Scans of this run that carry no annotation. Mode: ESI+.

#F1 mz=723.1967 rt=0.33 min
104.0711   9; 381.0794   100; 382.0812   15; 383.0794   9; 622.0274   18

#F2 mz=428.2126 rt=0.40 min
86.0973   50; 87.1019   5; 120.0641   3; 130.0491   5; 132.1020   100; 133.1049   7; 134.0439   12; 177.0377   3

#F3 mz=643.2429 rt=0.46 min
171.0630   81; 172.0668   6; 175.0443   7; 184.0494   9; 185.0419   15; 193.0545   4; 240.0746   3; 333.1157   100; 334.1200   13

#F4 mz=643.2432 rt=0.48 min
168.0548   4; 171.0627   94; 172.0664   7; 175.0429   8; 184.0495   12; 185.0423   20; 249.0792   3; 333.1156   100; 334.1190   14

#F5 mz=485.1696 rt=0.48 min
97.0286   6; 120.0825   6; 127.0867   10; 128.0217   10; 131.0804   14; 145.0468   8; 146.0578   7; 155.0618   8; 159.0485   19; 160.0611   6;
162.0549   17; 166.0380   16; 168.0544   30; 169.0025   6; 173.0911   46; 174.0756   8; 175.0438   100; 177.0614   18; 178.0701   26; 182.0324   23;
184.0489   100; 185.0490   6; 190.9856   14; 191.0381   43; 193.0548   27; 205.0419   10; 208.9967   25; 219.0181   11; 227.0107   13; 231.0714   13;
237.0291   8; 240.0766   13; 255.0381   9; 256.0647   7; 281.0521   10; 295.0320   22

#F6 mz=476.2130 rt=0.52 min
120.0807   92; 121.0843   11; 131.0506   4; 149.0585   8; 166.0861   100; 167.0905   11; 175.0442   5

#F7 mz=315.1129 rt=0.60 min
105.0336   31; 111.0428   5; 149.0585   100; 150.0646   8; 153.0593   3; 155.0349   10

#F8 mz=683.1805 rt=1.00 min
185.0430   17; 353.0832   100; 354.0908   14; 366.1492   4; 621.9680   5; 622.0284   49; 623.0348   7

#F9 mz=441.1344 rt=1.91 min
123.0444   100; 124.0503   11; 139.0367   4; 145.0259   33; 157.0465   37; 185.0410   47; 307.0773   31; 341.0559   4; 441.1369   24

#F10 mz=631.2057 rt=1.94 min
107.0490   100; 108.0532   6; 123.0435   10; 206.9573   4; 208.9959   5; 227.0094   4; 255.0171   11; 267.0423   7; 277.0233   4; 292.9958   22;
294.9924   5; 295.0345   22; 313.0571   5; 323.0436   12; 341.0563   14; 351.0365   7; 383.0660   17; 384.0699   3; 399.0491   8; 411.0801   3;
429.0898   7; 441.1068   6; 457.0929   9; 469.1138   3; 517.1216   6; 563.1503   4; 575.1642   6; 576.1631   3; 591.1397   3

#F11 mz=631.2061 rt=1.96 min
107.0493   100; 108.0530   9; 123.0444   10; 208.9898   3; 227.0069   3; 237.0046   3; 255.0159   11; 265.0016   4; 267.0378   6; 273.0268   4;
277.0244   5; 292.9939   24; 294.0054   4; 295.0337   22; 296.0399   4; 313.0594   9; 323.0248   7; 323.0417   8; 341.0540   13; 351.0342   8;
383.0646   20; 384.0681   6; 399.0591   10; 429.0815   6; 441.1068   8; 457.0920   11; 458.0966   4; 459.0802   4; 517.1248   5; 563.1470   4;
575.1639   6

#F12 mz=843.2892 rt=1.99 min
107.0491   13; 123.0448   4; 145.0256   4; 157.0468   20; 185.0423   12; 307.0778   6; 309.0954   3; 319.0994   8; 339.0157   4; 425.1421   100;
426.1459   24; 427.1467   3; 441.1367   73; 442.1409   16

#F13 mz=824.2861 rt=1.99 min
107.0495   11; 157.0472   13; 185.0414   4; 319.0995   6; 425.1420   100; 426.1454   14

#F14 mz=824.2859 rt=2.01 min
107.0496   11; 157.0477   14; 185.0423   3; 309.0942   3; 319.1000   6; 425.1422   100; 426.1461   14; 575.1658   3

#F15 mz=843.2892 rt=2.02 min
107.0493   12; 123.0443   6; 157.0469   19; 185.0419   12; 307.0781   6; 319.0988   7; 339.0174   3; 425.1420   100; 426.1445   19; 427.1471   4;
441.1364   71; 442.1390   15; 443.1432   4

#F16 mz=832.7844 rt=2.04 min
107.0492   100; 108.0529   9; 123.0433   15; 157.0475   31; 158.0513   7; 159.0529   4; 185.0413   6; 267.0358   4; 292.9962   8; 295.0324   10;
313.0587   4; 319.1007   5; 320.1019   7; 321.1032   4; 323.0429   7; 341.0533   6; 351.0375   8; 383.0649   23; 399.0563   7; 411.0779   6;
425.1426   78; 426.1454   78; 427.1477   73; 428.1493   17; 429.0888   6; 441.1075   8; 457.0959   18; 458.0998   4; 469.1183   6; 505.0966   4;
517.1234   8; 518.1223   4; 563.1464   10; 575.1658   28; 576.1667   7; 591.1423   9

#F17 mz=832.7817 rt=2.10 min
107.0495   100; 108.0552   7; 123.0439   17; 157.0458   19; 158.0508   8; 185.0430   5; 267.0373   3; 292.9909   6; 295.0305   10; 313.0569   4;
319.1018   5; 320.1030   5; 321.1051   3; 323.0432   4; 341.0543   5; 351.0374   4; 383.0630   21; 384.0684   4; 399.0560   7; 411.0806   4;
425.1416   63; 426.1472   56; 427.1481   57; 428.1490   10; 429.0834   8; 441.1062   9; 447.0966   3; 457.0999   17; 469.1262   4; 517.1237   10;
563.1475   9; 564.1503   3; 575.1639   22; 576.1712   6; 591.1414   10

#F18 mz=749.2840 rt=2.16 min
107.0493   8; 123.0445   4; 157.0487   6; 185.0411   4; 301.1254   12; 347.1314   100; 348.1342   15; 381.1054   3; 425.1421   39; 426.1421   5

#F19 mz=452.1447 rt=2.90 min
122.0369   4; 137.0594   100; 138.0637   9; 157.0476   14; 159.0416   16; 185.0415   5; 269.0348   3; 319.1011   3

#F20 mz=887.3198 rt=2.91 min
137.0577   13; 157.0479   9; 159.0425   8; 319.0976   5; 455.1522   100; 456.1562   19; 457.1559   4

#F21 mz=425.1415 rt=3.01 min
107.0490   13; 157.0434   5; 425.1424   100

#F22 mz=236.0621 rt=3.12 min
98.9759   14; 103.0239   7; 105.0357   10; 108.0138   9; 110.9762   11; 116.9848   10; 117.0195   27; 123.0433   95; 124.0493   7; 128.9863   15;
132.9728   5; 134.9978   5; 146.9978   10; 151.0063   6; 158.9945   7; 160.9919   41; 165.0069   6; 169.0169   9; 179.0014   82; 180.0343   6;
187.0244   6; 189.0047   7; 197.0128   100; 198.0167   8; 201.0046   9; 215.0235   75; 216.0264   16; 219.0167   22

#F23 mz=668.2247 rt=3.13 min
107.0493   10; 123.0441   100; 124.0461   8; 208.9953   4; 255.0173   16; 273.0279   5; 277.0212   3; 281.0523   7; 295.0326   12; 309.0692   7;
323.0433   13; 325.0333   5; 327.0734   6; 339.0170   13; 341.0542   20; 399.0598   16; 445.0807   6; 463.0925   4; 471.1182   13; 497.1535   6;
619.1888   4; 622.0284   37; 623.0267   5

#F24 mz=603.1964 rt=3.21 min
107.0491   19; 150.9886   4; 208.9988   4; 237.0355   5; 277.0240   8; 287.0735   13; 295.0373   16; 296.0406   7; 337.1053   100; 338.1077   18;
383.0678   9

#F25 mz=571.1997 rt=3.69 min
123.0450   15; 145.0260   6; 185.0399   10; 287.1096   100; 288.1133   14; 307.0782   13; 571.1976   30

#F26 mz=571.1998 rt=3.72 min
123.0435   9; 151.0357   14; 185.0400   9; 287.1107   100; 288.1161   11; 307.0736   8; 337.1100   7; 571.1977   26

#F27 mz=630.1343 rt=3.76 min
85.0295   10; 129.0560   7; 158.9966   4; 185.0127   4; 201.0079   7; 203.0182   5; 215.0247   4; 219.0179   16; 237.0260   6; 261.0339   4;
273.0284   4; 303.0506   100; 304.0543   14; 305.0547   4; 324.0238   10; 325.0305   13; 331.0992   76; 332.1002   4; 334.0618   34; 335.0627   4;
365.0759   6; 377.0167   19; 395.0276   28; 396.0325   4; 403.0446   4; 419.0302   17; 433.0437   3; 437.0351   4; 476.0753   14; 476.5799   4;
479.1126   7; 485.0372   4; 487.0813   6; 503.0490   17; 504.0569   3; 521.0613   8

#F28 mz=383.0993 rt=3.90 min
98.9757   7; 107.0491   100; 108.0545   7; 116.9862   5; 128.9866   4; 137.0236   13; 145.0211   7; 146.9959   3; 158.9977   4; 159.0462   3;
163.0298   5; 201.0066   11; 205.0350   6; 215.0226   3; 219.0171   31; 223.0764   4; 237.0293   57; 238.0296   3; 241.0380   3; 241.0849   9;
255.0392   10; 289.0600   9; 305.0308   4; 307.0198   4; 307.0693   30

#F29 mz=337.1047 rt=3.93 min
85.0292   18; 161.0120   12; 287.0551   100; 288.0568   29; 324.9985   16; 337.1047   67

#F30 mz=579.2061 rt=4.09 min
107.0489   86; 108.0517   6; 133.0657   3; 137.0218   8; 159.0467   3; 163.0399   100; 164.0418   8; 177.0549   14; 321.0897   5; 325.1029   4;
337.1079   4; 399.1464   3; 577.2374   5

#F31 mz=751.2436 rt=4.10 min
107.0490   21; 203.0518   14; 321.0929   19; 322.0952   3; 335.0213   14; 336.0318   4; 471.1149   12; 483.1465   100; 484.1484   20; 485.1572   5;
645.1942   4; 751.2430   42

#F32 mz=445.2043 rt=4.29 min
201.0350   1; 231.0147   1; 249.0257   4; 267.0373   2; 291.0383   1; 313.1624   3; 333.0795   30; 334.0833   4; 335.0917   3; 347.1370   3;
363.0618   1; 445.2043   100

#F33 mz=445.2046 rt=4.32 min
185.0370   2; 201.0376   2; 249.0259   2; 291.0360   2; 313.1604   3; 333.0787   26; 334.0840   8; 335.0929   4; 347.1406   3; 445.2051   100

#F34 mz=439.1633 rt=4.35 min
221.0495   5; 231.0896   3; 239.0584   16; 240.0615   3; 257.0693   39; 258.0755   7; 275.0233   3; 275.0801   100; 276.0826   16; 439.1621   7

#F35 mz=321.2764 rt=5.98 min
127.0696   5; 209.1511   100; 210.1543   19; 321.2755   15

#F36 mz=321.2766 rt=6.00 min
127.0732   6; 209.1502   100; 210.1544   12; 321.2759   20

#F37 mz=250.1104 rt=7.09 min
79.0541   7; 81.0720   6; 95.0872   5; 105.0713   7; 118.9201   22; 133.0633   14; 136.9306   83; 154.9418   100; 164.9621   13; 172.9524   82;
182.9731   39; 190.9617   89; 192.9624   7; 193.1202   7; 200.9821   55; 208.9739   8; 210.9751   7; 218.9928   67; 228.9730   6; 237.0036   8;
246.9880   12

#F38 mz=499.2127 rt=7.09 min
136.9312   9; 154.9414   6; 164.9645   12; 172.9518   9; 182.9728   41; 184.0728   49; 190.9626   6; 200.9839   53; 218.9937   83; 237.0039   10;
238.9995   27; 257.0095   54; 258.0109   5; 259.0241   6; 261.0086   6; 275.0185   13; 317.1792   61; 318.1812   18; 333.1664   5; 335.1884   100;
335.2623   5; 336.1923   16; 354.9189   5; 364.9362   9; 373.2108   8; 382.9474   13; 397.1468   7; 420.9558   5; 425.1802   18; 439.1973   6;
453.1693   8; 471.1845   39; 472.1874   19; 481.1969   16; 496.3454   11; 499.2146   26

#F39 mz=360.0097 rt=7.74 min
102.0920   5; 106.0868   5; 340.3590   19; 358.3706   100

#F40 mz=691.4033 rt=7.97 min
229.1435   3; 413.1792   10; 414.1800   4; 519.2938   7; 520.2939   4; 691.4030   100

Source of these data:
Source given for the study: food metagenome
MS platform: maXis
Preparation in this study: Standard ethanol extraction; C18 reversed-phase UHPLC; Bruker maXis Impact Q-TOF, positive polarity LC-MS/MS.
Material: zucchini
Extract: ethanol
Method: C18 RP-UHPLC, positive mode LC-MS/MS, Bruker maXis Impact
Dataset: GFOP - Food - Plate2 fruit vegetable
